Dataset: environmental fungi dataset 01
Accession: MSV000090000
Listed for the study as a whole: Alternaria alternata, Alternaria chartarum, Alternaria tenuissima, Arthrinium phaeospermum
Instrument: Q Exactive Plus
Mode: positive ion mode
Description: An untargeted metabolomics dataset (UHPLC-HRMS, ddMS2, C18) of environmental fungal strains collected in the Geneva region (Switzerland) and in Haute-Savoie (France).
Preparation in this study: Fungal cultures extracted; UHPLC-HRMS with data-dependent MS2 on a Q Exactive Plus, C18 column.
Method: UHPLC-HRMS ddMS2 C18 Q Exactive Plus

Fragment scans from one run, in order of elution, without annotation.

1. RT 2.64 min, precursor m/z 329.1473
98.9845  1, 182.0791  20, 188.0684  15, 301.0706  1, 329.1475  100

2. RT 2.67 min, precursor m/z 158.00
78.9977  16, 97.0082  49, 106.9925  27, 125.0028  100, 139.0182  4, 148.0186  3, 158.0031  3

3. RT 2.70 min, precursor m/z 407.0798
229.0493  8, 257.0809  8, 258.0347  5, 270.0524  15, 271.0606  23, 273.0573  7, 285.0757  49, 286.0839  85, 361.0737  8, 407.0796  100

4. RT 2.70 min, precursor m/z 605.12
243.0654  26, 271.0603  22, 277.0258  6, 286.0836  100, 305.0216  5, 320.0445  13, 605.1188  5

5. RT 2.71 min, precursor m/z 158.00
78.9978  14, 97.0082  47, 106.9924  29, 125.0028  100, 139.0182  5, 148.0186  2, 158.0028  2

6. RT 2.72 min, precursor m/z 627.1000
286.0832  1, 308.0658  59, 342.0264  14, 627.1034  100

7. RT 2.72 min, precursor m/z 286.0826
187.0757  1, 197.0597  2, 213.0552  2, 214.0627  1, 225.0547  1, 226.0628  1, 243.0655  39, 257.0449  1, 271.0602  24, 286.0837  100

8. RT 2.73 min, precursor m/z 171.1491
55.0551  10, 69.0707  2, 72.0452  23, 72.0816  100, 83.0863  6, 89.0716  21, 97.0080  2, 171.1493  43

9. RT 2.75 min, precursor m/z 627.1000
172.1559  1, 240.9308  1, 248.9796  1, 308.0305  3, 308.0658  54, 342.0270  17, 391.8625  1, 627.1028  100

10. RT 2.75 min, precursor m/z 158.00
78.9977  14, 97.0082  50, 106.9924  28, 125.0028  100, 139.0182  4, 148.0184  3, 158.0028  3

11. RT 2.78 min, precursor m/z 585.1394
243.0653  27, 271.0601  24, 286.0836  100, 585.1371  3

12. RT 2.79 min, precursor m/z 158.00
78.9977  15, 97.0081  50, 106.9924  27, 125.0027  100, 139.0183  5, 148.0186  3, 158.0027  3

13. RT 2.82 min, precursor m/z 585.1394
243.0653  22, 271.0600  23, 286.0836  100

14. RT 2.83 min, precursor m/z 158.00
78.9977  14, 97.0081  49, 106.9924  28, 125.0028  100, 139.0183  4, 148.0185  2, 158.0029  3

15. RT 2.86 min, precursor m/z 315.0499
213.0546  5, 244.0373  3, 245.0450  2, 255.0292  6, 272.0317  8, 273.0394  4, 283.0229  2, 297.0397  32, 300.0269  19, 315.0502  100

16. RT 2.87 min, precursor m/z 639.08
277.0266  22, 305.0214  19, 320.0449  100

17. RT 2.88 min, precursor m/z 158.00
78.9977  14, 97.0082  51, 106.9924  28, 125.0028  100, 139.0184  5, 148.0186  3, 158.0029  3

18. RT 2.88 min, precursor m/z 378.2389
65.9895  6, 69.0706  7, 72.0816  50, 86.0971  100, 120.0809  10, 166.0862  9, 185.1649  59, 213.1598  81, 265.1552  9, 378.2389  22

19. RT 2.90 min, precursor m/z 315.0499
213.0550  6, 227.0339  2, 244.0368  2, 245.0449  2, 255.0290  5, 272.0313  8, 273.0398  3, 297.0395  34, 300.0268  14, 315.0500  100

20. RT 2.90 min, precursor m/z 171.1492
55.0551  11, 69.0708  6, 72.0452  51, 72.0814  5, 83.0862  16, 89.0716  56, 126.9555  5, 144.9663  5, 148.0187  7, 171.1493  100

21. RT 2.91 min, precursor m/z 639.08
277.0263  25, 305.0210  18, 320.0446  100, 639.0800  2

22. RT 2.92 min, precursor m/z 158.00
78.9977  16, 97.0081  48, 106.9924  29, 125.0028  100, 139.0182  5, 148.0185  3, 158.0032  3

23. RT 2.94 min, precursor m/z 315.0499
213.0543  4, 244.0366  3, 245.0448  2, 255.0285  6, 272.0316  8, 273.0389  3, 283.0231  2, 297.0395  19, 300.0265  17, 315.0500  100

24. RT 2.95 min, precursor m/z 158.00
78.9977  15, 97.0081  48, 106.9924  28, 125.0027  100, 139.0181  5, 148.0184  2, 158.0030  3

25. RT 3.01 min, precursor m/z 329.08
69.0342  23, 94.9185  5, 98.9846  6, 129.0547  46, 140.0471  4, 266.0695  6, 287.9948  5, 305.1697  6, 329.0773  100

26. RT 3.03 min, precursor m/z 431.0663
81.0705  28, 98.9848  20, 234.9690  9, 247.9774  11, 265.9886  13, 291.9666  11, 309.9784  9, 344.0344  11, 390.0414  9, 408.0492  100

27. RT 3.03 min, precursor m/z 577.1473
167.0341  2, 178.8905  1, 287.0930  2, 292.0707  53, 308.0658  37, 331.0859  1, 344.2595  1, 477.4425  1, 577.1443  100

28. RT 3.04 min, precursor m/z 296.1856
69.0706  18, 153.0545  2, 155.0704  60, 251.1280  100

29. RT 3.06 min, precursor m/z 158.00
78.9977  15, 97.0082  49, 106.9924  26, 125.0028  100, 139.0182  4, 148.0187  3, 158.0030  2

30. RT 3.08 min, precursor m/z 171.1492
55.0551  12, 69.0707  4, 72.0452  58, 83.0862  16, 89.0716  61, 97.0079  5, 126.9556  4, 144.9660  4, 148.0185  5, 171.1493  100

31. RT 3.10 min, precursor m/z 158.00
78.9978  15, 97.0082  54, 106.9925  28, 125.0028  100, 139.0184  4, 148.0186  2, 158.0033  3

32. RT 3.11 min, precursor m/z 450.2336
55.0552  13, 83.0499  24, 111.0446  22, 127.0755  7, 155.0703  72, 173.0810  16, 217.1073  11, 389.1791  9, 433.2071  100, 450.2339  40

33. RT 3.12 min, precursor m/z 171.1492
55.0551  12, 69.0706  4, 72.0452  54, 83.0862  16, 89.0716  58, 97.0081  7, 126.9556  4, 144.9661  4, 148.0186  8, 171.1493  100

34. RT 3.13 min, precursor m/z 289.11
55.0551  14, 161.0600  17, 187.0390  43, 189.0543  19, 205.0498  20, 233.0446  40, 243.1021  27, 247.0602  73, 271.0965  18, 289.1068  100

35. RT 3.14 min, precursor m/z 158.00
78.9977  14, 97.0082  47, 106.9924  27, 125.0028  100, 139.0183  5, 148.0188  3, 158.0029  3

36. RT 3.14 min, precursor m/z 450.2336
55.0551  9, 83.0500  20, 111.0444  19, 113.0599  5, 155.0703  62, 173.0807  10, 217.1071  11, 389.1804  8, 433.2068  100, 450.2332  39

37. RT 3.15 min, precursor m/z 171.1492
55.0551  9, 72.0451  55, 83.0862  14, 88.9529  3, 89.0716  61, 97.0081  5, 126.9556  3, 144.9663  3, 148.0188  7, 171.1493  100

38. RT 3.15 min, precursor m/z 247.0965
67.0867  2, 169.0649  5, 186.0681  8, 190.0626  9, 198.0688  4, 201.0910  27, 205.0860  15, 214.0622  16, 229.0860  100, 247.0965  77

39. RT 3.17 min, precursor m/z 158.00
78.9977  14, 97.0081  52, 106.9924  29, 125.0027  100, 139.0183  4, 148.0185  3, 158.0028  3

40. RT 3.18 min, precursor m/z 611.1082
68.0422  1, 215.2094  1, 292.0381  2, 292.0706  47, 308.0657  14, 326.0316  7, 336.7371  1, 342.0272  6, 386.7658  2, 611.1072  100

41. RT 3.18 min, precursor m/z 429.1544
65.0392  7, 67.0550  58, 95.0497  100, 98.9847  8, 181.0498  9, 249.1120  24, 333.0977  4, 367.1548  3, 411.1438  9, 429.1546  92

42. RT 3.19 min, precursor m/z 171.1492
55.0551  11, 69.0708  5, 72.0452  56, 83.0863  13, 89.0715  58, 97.0082  7, 126.9555  6, 144.9659  4, 148.0188  6, 171.1493  100

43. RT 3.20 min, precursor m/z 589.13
227.0701  25, 243.0652  17, 255.0649  24, 270.0885  100, 271.0600  17, 286.0835  78, 289.0262  6, 304.0499  17, 320.0439  9, 589.1240  9

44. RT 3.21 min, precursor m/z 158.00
78.9976  16, 97.0081  50, 106.9923  27, 125.0027  100, 139.0181  4, 148.0184  3, 158.0026  2

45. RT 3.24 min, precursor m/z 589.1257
227.0702  5, 243.0651  23, 255.0652  5, 261.0316  8, 270.0887  24, 271.0599  23, 286.0833  100, 289.0257  6, 304.0495  23, 589.1254  7

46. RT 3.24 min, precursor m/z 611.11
67.0165  5, 167.0336  2, 292.0703  11, 308.0655  42, 324.6774  1, 326.0308  14, 326.9387  1, 341.2493  1, 342.0262  2, 611.1064  100

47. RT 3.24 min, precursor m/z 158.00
78.9977  14, 97.0081  48, 102.0917  2, 106.9923  27, 125.0027  100, 139.0181  5, 148.0184  3, 158.0027  3

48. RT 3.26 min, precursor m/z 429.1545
67.0550  53, 83.0133  9, 95.0497  100, 137.0600  7, 153.0545  7, 181.0495  14, 203.1069  7, 249.1122  76, 411.1438  65, 429.1540  14

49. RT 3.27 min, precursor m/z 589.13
227.0698  3, 243.0654  24, 255.0655  4, 261.0314  8, 270.0890  12, 271.0598  24, 286.0834  100, 289.0267  6, 304.0495  23, 589.1229  6

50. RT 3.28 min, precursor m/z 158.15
57.0707  9, 78.9977  16, 97.0081  52, 102.0918  27, 106.9923  30, 125.0027  100, 139.0181  5, 148.0185  3, 158.1539  90

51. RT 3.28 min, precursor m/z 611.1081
147.8363  2, 292.0718  9, 308.0654  44, 326.0316  17, 611.1064  100

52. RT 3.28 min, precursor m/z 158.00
57.0707  8, 78.9977  14, 97.0081  47, 102.0918  28, 106.9923  27, 125.0027  100, 139.0181  4, 148.0186  3, 158.0033  2

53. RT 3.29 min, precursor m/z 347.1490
121.0284  7, 163.0389  16, 175.0390  44, 189.0546  5, 201.0546  11, 209.0807  21, 285.1123  17, 311.1275  20, 329.1384  100, 347.1491  11

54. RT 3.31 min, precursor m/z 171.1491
55.0551  10, 69.0705  4, 72.0451  50, 83.0862  14, 89.0716  53, 97.0081  6, 126.9555  4, 144.9660  3, 148.0185  8, 171.1492  100

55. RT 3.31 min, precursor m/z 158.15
57.0708  6, 78.9977  14, 97.0081  49, 102.0918  18, 106.9924  28, 125.0028  100, 139.0183  4, 148.0184  2

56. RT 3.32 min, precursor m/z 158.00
57.0707  4, 78.9977  15, 97.0081  48, 102.0918  15, 106.9924  29, 125.0028  100, 139.0182  5, 148.0186  3, 158.0031  2

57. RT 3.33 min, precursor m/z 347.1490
107.0496  6, 121.0287  8, 163.0390  16, 175.0390  42, 201.0545  13, 209.0810  26, 285.1124  19, 311.1280  24, 329.1382  100, 347.1471  11

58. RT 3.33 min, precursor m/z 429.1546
67.0550  56, 95.0497  100, 98.9846  19, 181.0487  5, 215.0698  8, 249.1122  34, 253.7760  4, 367.1537  22, 411.1433  55, 429.1538  42

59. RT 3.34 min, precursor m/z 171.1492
55.0551  9, 69.0706  3, 72.0452  56, 83.0862  14, 89.0715  57, 97.0079  6, 126.9557  4, 144.9662  4, 148.0187  6, 171.1492  100

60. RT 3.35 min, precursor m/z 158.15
57.0707  3, 78.9977  16, 97.0081  49, 102.0919  9, 106.9924  27, 125.0028  100, 139.0183  4, 148.0185  3
